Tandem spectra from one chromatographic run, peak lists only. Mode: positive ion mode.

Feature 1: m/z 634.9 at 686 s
  227.0, 999
  362.9, 757
  159.0, 623
  430.9, 553
  498.9, 248
  298.9, 131
  154.0, 120
  363.9, 120
  631.6, 113
  431.0, 111
  632.6, 107
  565.1, 105
  294.9, 102
  599.4, 96
  123.4, 94
  148.5, 94
  227.0, 89
  157.1, 87

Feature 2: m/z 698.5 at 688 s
  698.5, 999
  227.0, 455
  430.9, 204
  498.9, 111
  566.9, 86
  362.9, 79
  312.3, 78
  431.9, 62
  294.9, 57
  696.0, 55
  634.5, 49
  227.0, 48
  401.7, 46
  698.6, 46
  311.3, 42
  429.3, 42
  431.0, 42
  494.1, 41

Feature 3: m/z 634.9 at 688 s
  227.0, 999
  159.0, 606
  430.9, 599
  362.9, 521
  632.6, 404
  631.6, 240
  631.4, 150
  498.9, 132
  348.0, 104
  430.7, 103
  551.2, 91
  227.0, 88
  229.0, 86
  128.8, 83
  160.0, 83
  541.9, 81
  431.9, 80
  228.0, 75

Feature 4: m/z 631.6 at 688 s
  362.9, 999
  631.6, 706
  227.0, 704
  430.9, 587
  159.0, 544
  631.4, 130
  628.4, 117
  227.0, 113
  226.8, 105
  628.1, 99
  628.6, 97
  63.8, 95
  294.9, 95
  593.0, 95
  471.4, 93
  235.1, 91
  388.9, 87
  480.5, 87

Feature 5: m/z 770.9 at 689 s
  227.0, 999
  498.9, 637
  430.9, 492
  362.9, 271
  159.0, 243
  634.9, 227
  566.9, 211
  745.2, 182
  768.5, 123
  402.0, 111
  431.9, 106
  770.8, 104
  437.2, 99
  116.4, 96
  262.1, 88
  369.9, 88
  493.0, 84
  248.1, 83

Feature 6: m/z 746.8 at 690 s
  709.4, 999
  745.2, 523
  710.4, 303
  744.8, 279
  746.8, 261
  746.5, 163
  226.9, 152
  498.9, 133
  711.4, 130
  693.4, 119
  694.3, 95
  467.3, 81
  725.9, 79
  709.5, 78
  745.1, 76
  746.6, 76
  159.0, 73
  294.9, 73

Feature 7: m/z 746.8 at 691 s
  709.4, 999
  745.2, 625
  710.4, 511
  744.8, 335
  746.8, 269
  227.0, 163
  201.0, 132
  711.4, 118
  362.9, 88
  745.3, 85
  745.0, 78
  743.6, 76
  478.9, 73
  740.1, 73
  404.9, 71
  706.5, 71
  159.0, 68
  472.9, 68

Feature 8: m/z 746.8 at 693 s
  709.4, 999
  227.0, 326
  745.2, 318
  744.8, 304
  710.4, 196
  711.4, 195
  746.8, 170
  430.9, 95
  746.5, 84
  344.6, 80
  447.3, 70
  447.9, 69
  693.3, 69
  518.8, 67
  611.0, 67
  112.0, 64
  642.4, 60
  395.0, 59

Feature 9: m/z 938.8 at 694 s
  227.0, 999
  362.9, 287
  430.9, 223
  938.8, 159
  465.2, 136
  702.9, 132
  228.0, 106
  216.9, 104
  598.8, 100
  363.9, 96
  834.4, 96
  236.9, 94
  323.2, 94
  135.1, 92
  159.0, 92
  257.0, 88
  498.9, 88
  45.5, 86

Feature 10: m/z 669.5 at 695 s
  227.0, 999
  669.5, 789
  362.9, 588
  430.9, 284
  634.9, 125
  228.0, 120
  159.0, 118
  644.9, 104
  174.7, 100
  566.9, 100
  622.8, 92
  277.2, 90
  499.9, 90
  429.1, 88
  632.6, 88
  633.0, 88
  666.5, 88
  363.9, 86

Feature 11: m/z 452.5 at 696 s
  452.5, 999
  191.0, 175
  430.9, 110
  216.9, 106
  261.0, 100
  60.3, 94
  219.5, 94
  258.3, 94
  242.3, 90
  383.3, 90
  450.8, 90
  300.3, 88
  452.3, 88
  269.8, 86
  452.6, 85
  408.3, 83
  183.0, 79
  242.9, 77

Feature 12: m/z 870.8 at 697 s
  227.0, 999
  566.9, 666
  362.9, 353
  498.9, 231
  294.9, 209
  159.0, 144
  499.9, 135
  430.9, 131
  868.6, 124
  868.6, 120
  257.0, 115
  244.1, 113
  600.9, 111
  488.9, 104
  227.6, 102
  434.9, 102
  577.5, 100
  561.3, 98

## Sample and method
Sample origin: Cyanobacteria
Instrument: maXis
Preparation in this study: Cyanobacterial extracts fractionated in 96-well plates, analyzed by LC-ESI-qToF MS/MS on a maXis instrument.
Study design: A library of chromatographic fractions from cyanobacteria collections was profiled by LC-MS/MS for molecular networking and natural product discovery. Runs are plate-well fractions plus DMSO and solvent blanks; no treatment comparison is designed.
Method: LC-ESI-qToF MS/MS, maXis
Study: Cyanobacteria
Repository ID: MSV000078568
